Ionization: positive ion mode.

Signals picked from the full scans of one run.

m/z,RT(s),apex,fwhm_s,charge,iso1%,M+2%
158.961,612,8.0e1,6,-,-,-
337.221,613,1.5e2,10,-,-,-
346.281,613,7.4e1,15,1,26,-
699.306,616,1.9e2,10,1,36,25
659.315,616,7.9e1,9,1,40,-
353.253,617,2.0e2,9,1,27,-
694.353,617,1.0e2,10,-,-,-
497.280,617,8.5e1,9,1,38,-
694.341,618,9.3e1,4,1,43,-
158.963,619,8.9e1,31,-,-,-
381.244,620,1.6e2,12,1,28,-
390.304,621,8.6e1,15,-,-,-
404.320,621,7.9e1,13,-,-,-
476.251,624,1.4e2,4,-,-,-
518.292,627,5.6e2,10,1,31,-
476.248,629,9.7e1,4,-,-,-
353.252,633,3.9e2,10,1,28,-
699.305,633,3.7e2,9,1,37,21
694.351,633,2.2e2,10,1,39,-
335.242,633,8.3e1,6,-,-,-
730.233,633,1.5e2,9,1,49,-
367.132,633,7.2e1,4,-,-,-
261.217,634,7.9e1,6,1,17,-
476.249,638,3.6e2,8,1,28,-
354.260,639,8.0e1,3,-,-,-
518.291,641,9.2e2,10,1,31,-
277.206,656,3.5e2,10,1,24,-
158.965,659,7.8e1,12,-,-,-
505.225,664,8.3e1,12,-,-,-
333.229,665,2.8e2,13,1,29,-
527.207,667,7.1e1,12,-,-,-
478.264,670,4.5e2,11,1,27,-
334.235,671,6.9e1,5,-,-,-
520.305,673,1.5e3,10,1,32,7
579.248,675,1.3e2,8,-,-,-
479.267,676,9.8e1,4,-,-,-
353.255,679,1.5e2,10,1,29,-
469.211,684,1.5e2,13,-,-,-
333.230,684,2.0e2,12,1,26,-
537.271,685,1.4e2,10,-,-,-
487.217,685,3.1e2,13,-,-,-
478.263,686,1.2e3,10,1,28,7
335.244,686,1.8e2,14,-,-,-
488.222,687,8.7e1,13,-,-,-
520.302,689,2.6e3,10,1,35,-
542.288,689,1.0e2,5,-,-,-
452.218,690,7.4e1,7,-,-,-
537.270,693,4.2e2,10,1,34,-
1051.538,693,1.1e2,4,1,60,22
532.314,693,1.0e2,10,-,-,-
546.325,693,8.6e1,3,-,-,-
353.252,694,4.2e2,11,1,24,-
261.214,694,9.9e1,5,-,-,-
560.348,694,6.9e1,5,-,-,-
542.276,694,7.3e1,6,-,-,-
579.244,696,1.1e2,9,-,-,-
579.250,698,9.5e1,6,-,-,-
261.217,699,8.3e1,5,-,-,-
337.259,700,7.6e1,7,-,-,-
279.224,704,1.6e2,11,-,-,-
496.312,709,1.1e2,5,-,-,-
522.252,709,1.1e2,12,-,-,-
496.315,714,8.1e1,4,-,-,-
335.246,715,7.9e1,11,-,-,-
454.269,725,2.1e2,10,1,30,6
579.257,727,7.5e1,14,1,30,-
496.309,728,7.9e2,10,1,32,8
522.322,732,3.2e2,10,1,35,-
480.275,746,7.0e1,4,-,-,-
522.323,749,5.2e2,9,1,34,7
337.257,771,1.2e2,8,-,-,-
337.262,778,1.3e2,11,-,-,-
139.992,786,7.9e1,53,-,-,-
337.257,796,6.8e1,5,-,-,-
447.227,813,1.0e2,19,-,-,-
465.236,814,1.4e2,17,1,28,-
539.155,815,8.6e1,18,-,-,-
505.224,816,1.3e2,18,-,-,-
311.245,818,3.8e2,18,-,-,-
184.986,834,7.7e1,28,-,-,-
184.983,837,7.4e1,3,-,-,-
139.991,841,9.1e1,68,-,-,-
184.985,846,7.0e1,15,-,-,-
279.223,849,2.4e2,5,-,-,-
335.140,849,1.2e2,4,-,-,-
549.379,853,1.0e2,6,-,-,-
497.283,853,6.8e1,5,-,-,-
497.275,853,7.5e1,4,1,27,-
531.369,854,2.3e2,8,1,34,9
733.396,854,2.0e2,8,1,52,-
532.380,854,8.2e1,6,-,-,-
139.993,855,8.6e1,6,-,-,-
184.986,857,8.1e1,12,-,-,-
541.154,869,7.6e1,13,-,-,-
311.246,871,1.3e2,13,-,-,-
539.158,874,1.4e2,29,1,31,-
505.223,875,2.3e2,30,-,-,-
270.087,875,9.7e1,29,-,-,-
447.225,876,4.5e2,29,1,27,-
541.160,876,8.1e1,14,-,-,-
256.259,877,1.6e2,5,-,-,-
465.234,878,4.2e2,29,1,28,-
506.226,878,7.8e1,22,-,-,-
541.150,878,8.7e1,5,-,-,-
448.232,880,1.2e2,8,-,-,-
184.986,882,7.3e1,14,-,-,-
313.260,885,9.7e1,11,-,-,-
143.963,888,6.8e1,8,-,-,-
139.989,891,1.2e2,4,-,-,-
313.264,891,1.1e2,6,-,-,-
282.270,892,1.7e2,5,1,22,-
507.243,892,6.9e1,5,-,-,-
243.881,893,6.9e1,4,-,-,-
143.964,894,7.8e1,4,-,-,-
447.233,896,7.5e1,5,-,-,-
141.983,898,9.0e1,5,-,-,-
337.155,900,8.1e1,3,-,-,-
182.965,901,7.1e1,5,-,-,-
140.997,902,8.4e1,18,-,-,-
243.879,903,7.9e1,14,1,27,-
186.979,906,6.8e1,18,-,-,-
143.963,907,1.3e2,43,-,-,-
141.983,907,1.2e2,4,-,-,-
100.513,908,2.3e2,42,-,-,-
243.882,908,8.0e1,5,-,-,-
113.020,909,9.1e1,43,-,-,-
111.020,909,8.2e2,58,-,-,-
112.019,909,4.5e2,51,-,-,-
141.988,909,9.7e1,8,-,-,-
184.984,910,1.5e2,55,-,-,-
139.991,911,2.2e2,52,-,-,-
112.521,913,9.9e1,38,1,15,-
100.017,914,7.0e1,37,-,-,-
111.525,915,1.5e2,48,-,-,-
182.964,915,7.8e1,10,-,-,-
140.997,917,9.0e1,18,-,-,-
182.968,918,7.3e1,3,-,-,-
593.234,919,1.4e2,4,-,-,-
550.504,921,7.5e1,7,-,-,-
427.282,921,7.1e1,5,-,-,-
141.979,924,1.2e2,6,-,-,-
182.965,925,7.5e1,9,-,-,-
538.494,927,7.2e1,5,-,-,-
243.880,927,7.1e1,21,-,-,-
538.502,930,7.1e1,3,-,-,-
536.484,931,6.9e1,23,-,-,-
564.510,932,7.8e1,23,-,-,-
552.512,934,7.5e1,15,-,-,-
592.541,935,6.8e1,12,-,-,-
566.524,936,8.0e1,11,-,-,-
608.567,937,7.4e1,11,-,-,-
100.514,938,1.4e2,13,-,-,-
937.508,939,2.1e2,11,1,54,22
592.533,939,8.5e1,7,-,-,-
566.533,940,7.8e1,3,-,-,-
538.495,940,6.9e1,5,-,-,-
538.501,946,7.7e1,22,-,-,-
564.515,947,9.3e1,11,-,-,-
395.199,947,1.4e2,4,-,-,-
397.186,947,6.9e1,5,-,-,-
566.528,948,1.0e2,13,-,-,-
594.551,948,7.9e1,22,-,-,-
554.531,950,6.9e1,4,-,-,-
576.511,950,6.9e1,27,-,-,-
552.510,951,8.9e1,12,-,-,-
184.986,951,7.3e1,12,-,-,-
618.551,951,7.2e1,21,-,-,-
590.526,952,8.6e1,33,-,-,-
536.483,952,6.8e1,44,-,-,-
606.555,953,7.9e1,28,-,-,-
578.527,953,8.5e1,26,-,-,-
550.498,953,8.3e1,52,-,-,-
564.507,954,8.1e1,9,1,51,-
568.535,954,7.6e1,9,-,-,-
554.525,954,7.1e1,16,1,46,-
540.511,955,6.9e1,16,-,-,-
620.568,955,7.6e1,14,1,63,-
622.581,955,7.4e1,4,-,-,-
580.536,956,9.2e1,10,-,-,-
622.586,956,7.4e1,11,-,-,-
441.294,956,7.7e1,4,-,-,-
284.285,957,2.6e2,3,1,23,-
566.527,958,9.1e1,23,-,-,-
538.502,960,7.4e1,17,-,-,-
590.517,960,7.2e1,8,-,-,-
592.548,960,9.0e1,4,-,-,-
632.562,960,6.8e1,8,-,-,-
620.570,961,8.7e1,16,-,-,-
594.561,961,8.5e1,10,-,-,-
606.555,961,8.5e1,4,-,-,-
311.301,961,2.9e2,4,-,-,-
634.583,961,6.8e1,14,-,-,-
310.293,962,1.0e3,4,-,-,-
594.549,963,8.8e1,12,-,-,-
622.575,965,7.2e1,7,-,-,-
622.588,966,8.0e1,8,-,-,-
564.513,966,8.5e1,22,-,-,-
552.515,967,8.2e1,19,-,-,-
576.510,968,7.1e1,18,1,52,-
606.558,968,8.1e1,9,1,63,-
580.539,969,9.8e1,59,-,-,-
582.558,969,6.9e1,11,-,-,-
578.524,969,8.7e1,19,-,-,-
568.544,969,7.2e1,3,-,-,-
618.551,970,7.3e1,17,-,-,-
590.526,970,7.5e1,11,-,-,-
336.314,971,2.2e2,4,1,29,-
608.566,971,8.5e1,18,1,52,-
592.539,972,9.5e1,21,-,-,-
624.583,976,7.6e1,8,-,-,-
618.549,977,7.2e1,39,-,-,-
620.567,980,7.6e1,20,-,-,-
568.535,980,6.9e1,7,-,-,-
596.570,980,7.1e1,11,-,-,-
636.594,983,7.0e1,7,-,-,-
594.552,983,9.8e1,22,-,-,-
566.527,984,9.3e1,5,-,-,-
622.580,984,8.1e1,39,-,-,-
592.537,985,8.3e1,9,-,-,-
612.141,985,6.8e1,11,-,-,-
610.143,986,1.5e2,11,-,-,-
608.562,987,7.6e1,9,-,-,-
611.145,988,9.4e1,11,-,-,-
578.520,988,7.6e1,9,-,-,-
144.987,989,7.1e1,10,-,-,-
101.076,992,1.4e2,90,-,-,-
566.526,992,7.9e1,10,-,-,-
634.574,993,7.6e1,4,-,-,-
634.579,994,7.3e1,12,-,-,-
568.531,994,7.0e1,8,-,-,-
578.528,996,7.0e1,4,-,-,-
594.556,996,8.5e1,16,-,-,-
620.564,996,7.9e1,12,-,-,-
646.573,997,6.8e1,5,-,-,-
592.541,998,7.5e1,7,-,-,-
413.240,999,1.2e3,3,-,-,-
414.249,999,3.7e2,3,1,19,-
803.480,999,2.6e2,3,1,58,-
392.270,999,1.4e2,3,-,-,-
149.025,1000,1.4e2,4,-,-,-
578.519,1000,6.7e1,10,-,-,-
592.533,1001,7.4e1,4,-,-,-
393.277,1001,3.1e2,4,-,-,-
608.565,1001,7.6e1,5,-,-,-
394.285,1002,6.8e1,4,-,-,-
578.528,1004,7.1e1,8,-,-,-
634.568,1006,7.6e1,6,-,-,-
566.530,1006,6.8e1,10,-,-,-
576.513,1006,6.9e1,14,-,-,-
536.127,1007,2.1e3,6,-,-,-
537.130,1007,1.2e3,5,-,-,-
541.085,1007,1.1e3,5,1,54,37
538.128,1007,8.6e2,6,1,39,-
550.146,1007,1.7e2,4,1,56,44
564.161,1007,8.3e1,6,-,-,-
519.110,1008,1.2e2,4,-,-,-
622.584,1011,8.9e1,14,-,-,-
596.563,1011,6.7e1,14,-,-,-
568.532,1012,7.0e1,5,1,37,-
634.576,1013,6.7e1,7,-,-,-
594.550,1014,1.0e2,25,-,-,-
622.577,1015,7.4e1,5,-,-,-
648.592,1016,7.2e1,11,-,-,-
620.574,1017,6.8e1,4,-,-,-
406.303,1019,7.0e1,4,-,-,-
675.627,1020,3.5e2,2,1,58,-
321.300,1020,2.4e2,4,1,21,-
228.191,1020,1.4e2,3,-,-,-
250.169,1020,3.8e2,4,1,18,-
340.340,1020,3.3e2,4,-,-,-
959.495,1021,1.2e2,9,1,55,-
648.593,1024,8.1e1,3,-,-,-
618.555,1024,7.7e1,10,-,-,-
562.491,1025,6.7e1,8,-,-,-
419.294,1025,1.7e2,11,-,-,-
608.560,1025,1.1e2,4,-,-,-
578.521,1025,9.4e1,20,-,-,-
552.514,1026,8.9e1,31,-,-,-
618.548,1026,8.5e1,2,-,-,-
582.552,1026,7.6e1,36,-,-,-
576.506,1026,7.2e1,8,-,-,-
441.275,1026,3.0e2,17,1,32,-
764.476,1026,1.4e2,6,1,51,-
226.949,1026,9.7e1,19,-,-,-
622.582,1026,8.8e1,3,-,-,-
763.461,1026,8.0e1,7,-,-,-
638.605,1026,7.1e1,3,-,-,-
750.464,1027,2.0e2,6,-,-,-
685.387,1027,1.8e2,7,1,53,-
265.958,1027,7.8e1,12,-,-,-
602.516,1027,7.0e1,15,-,-,-
708.464,1027,6.8e1,4,-,-,-
604.535,1027,9.5e1,30,-,-,-
662.603,1027,8.1e1,11,-,-,-
648.599,1028,9.3e1,3,-,-,-
616.530,1028,8.0e1,4,-,-,-
652.606,1028,7.8e1,7,-,-,-
622.573,1029,1.0e2,3,-,-,-
618.558,1029,8.9e1,4,-,-,-
684.149,1029,7.0e1,4,-,-,-
580.540,1029,1.0e2,16,-,-,-
660.597,1029,7.3e1,4,-,-,-
620.566,1030,1.0e2,26,-,-,-
634.584,1030,9.3e1,11,-,-,-
554.528,1030,6.7e1,40,-,-,-
660.587,1031,7.1e1,10,-,-,-
588.505,1031,6.7e1,10,-,-,-
622.582,1032,9.7e1,5,-,-,-
664.625,1032,8.2e1,7,-,-,-
421.309,1032,9.1e1,11,-,-,-
226.950,1033,1.1e2,6,-,-,-
662.611,1033,7.9e1,7,-,-,-
550.496,1033,7.6e1,36,-,-,-
568.537,1034,7.9e1,36,-,-,-
578.520,1034,9.5e1,9,-,-,-
650.606,1034,8.4e1,27,-,-,-
609.567,1034,7.6e1,24,-,-,-
618.551,1035,9.3e1,28,-,-,-
576.503,1035,8.0e1,4,-,-,-
660.596,1035,7.1e1,6,-,-,-
632.563,1035,8.7e1,23,-,-,-
821.465,1035,6.7e1,5,-,-,-
568.542,1036,7.3e1,8,1,54,-
606.553,1037,1.2e2,33,-,-,-
648.587,1037,9.6e1,5,-,-,-
636.591,1037,9.6e1,45,-,-,-
664.611,1037,7.0e1,8,-,-,-
566.527,1038,1.0e2,28,-,-,-
592.535,1038,1.1e2,20,-,-,-
662.603,1038,8.2e1,13,-,-,-
576.510,1038,6.7e1,7,-,-,-
621.390,1039,3.8e2,17,1,43,-
630.538,1039,7.0e1,6,-,-,-
620.562,1040,1.0e2,20,-,-,-
646.579,1040,8.5e1,24,-,-,-
265.957,1040,7.6e1,4,-,-,-
594.550,1040,1.1e2,30,-,-,-
564.511,1040,8.9e1,27,-,-,-
576.502,1041,7.3e1,4,-,-,-
616.527,1041,7.1e1,3,-,-,-
608.566,1041,1.2e2,45,-,-,-
634.575,1042,9.3e1,7,-,-,-
580.533,1043,9.9e1,4,1,57,-
680.627,1043,6.9e1,7,-,-,-
638.588,1044,7.1e1,7,-,-,-
688.607,1044,7.1e1,9,-,-,-
550.498,1044,7.4e1,16,-,-,-
602.519,1045,6.9e1,5,-,-,-
620.571,1045,9.6e1,5,-,-,-
644.559,1045,7.1e1,15,-,-,-
797.453,1046,1.2e3,3,1,52,16
821.475,1046,2.3e2,15,1,50,20
792.498,1046,1.1e2,4,-,-,-
865.444,1046,8.5e1,3,-,-,-
731.393,1046,8.2e1,4,-,-,-
660.586,1047,6.8e1,5,-,-,-
676.622,1047,7.5e1,6,-,-,-
568.538,1048,7.7e1,21,-,-,-
634.575,1048,1.0e2,22,1,50,-
648.596,1048,9.1e1,5,-,-,-
592.539,1049,1.0e2,10,1,62,-
590.523,1049,9.4e1,6,-,-,-
646.576,1049,7.9e1,7,1,51,-
652.617,1049,7.6e1,10,1,48,-
690.621,1049,7.2e1,2,-,-,-
616.531,1049,7.1e1,21,-,-,-
622.575,1050,1.1e2,10,-,-,-
606.549,1050,1.1e2,31,-,-,-
604.531,1050,9.2e1,26,-,-,-
650.603,1050,9.0e1,11,-,-,-
664.621,1050,7.7e1,10,-,-,-
634.582,1051,9.1e1,5,-,-,-
101.076,1051,8.8e1,20,-,-,-
662.610,1051,8.5e1,6,-,-,-
624.593,1051,7.5e1,5,-,-,-
564.504,1052,8.7e1,8,-,-,-
610.574,1052,8.6e1,6,-,-,-
538.493,1052,7.0e1,7,-,-,-
596.565,1052,8.5e1,33,-,-,-
592.534,1053,1.0e2,10,-,-,-
582.552,1053,9.6e1,11,-,-,-
578.526,1053,8.9e1,14,-,-,-
576.504,1053,6.8e1,7,-,-,-
632.565,1053,8.5e1,17,-,-,-
552.505,1053,8.2e1,7,-,-,-
566.525,1054,8.3e1,20,-,-,-
103.961,1056,9.9e1,5,-,-,-
467.073,1056,2.8e2,3,-,-,-
146.981,1056,1.4e2,5,-,-,-
662.601,1056,7.7e1,4,-,-,-
821.484,1057,6.9e1,6,-,-,-
636.601,1058,7.0e1,4,-,-,-
622.576,1058,8.0e1,4,-,-,-
265.955,1059,1.2e2,40,-,-,-
226.947,1060,3.5e2,12,-,-,-
430.890,1060,2.7e2,12,-,-,-
634.832,1060,1.7e2,11,-,-,-
906.748,1060,1.2e2,10,-,-,-
498.872,1061,1.6e2,12,-,-,-
974.728,1061,1.1e2,8,-,-,-
